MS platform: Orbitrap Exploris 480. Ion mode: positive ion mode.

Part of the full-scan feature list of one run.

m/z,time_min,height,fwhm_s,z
629.476,1.07,1.3e5,9,-
624.539,1.08,3.6e5,9,-
626.515,1.08,1.8e5,9,-
633.652,1.08,1.7e5,8,-
639.572,1.08,1.7e5,9,-
632.469,1.08,1.6e5,9,-
641.537,1.08,1.2e5,4,-
627.494,1.09,1.8e5,9,-
620.842,1.10,1.9e5,9,-
614.562,1.10,1.7e5,9,-
604.314,1.10,1.5e5,9,-
638.569,1.10,1.3e5,9,-
631.860,1.11,1.5e5,9,-
616.925,1.11,1.5e5,9,-
633.454,1.11,1.3e5,6,-
610.646,1.11,1.2e5,9,1
630.586,1.12,1.3e5,9,-
605.476,1.14,4.2e5,9,-
619.468,1.14,3.7e5,9,-
631.491,1.14,2.4e5,9,-
645.651,1.15,2.1e5,9,-
643.874,1.15,1.9e5,9,-
620.602,1.15,1.4e5,9,-
615.459,1.15,1.3e5,9,-
622.487,1.15,1.3e5,9,-
614.179,1.15,1.2e5,9,-
601.554,1.16,3.2e5,9,-
613.271,1.16,2.1e5,9,-
617.548,1.17,4.8e5,9,-
619.313,1.17,3.0e5,9,-
632.529,1.17,2.8e5,9,-
616.530,1.17,2.4e5,9,-
623.618,1.17,2.2e5,9,-
610.538,1.17,2.2e5,9,-
611.502,1.17,1.6e5,9,-
636.493,1.17,1.5e5,9,-
638.884,1.17,1.5e5,9,1
636.630,1.17,1.4e5,9,-
620.569,1.17,1.4e5,9,-
621.886,1.18,2.1e5,9,-
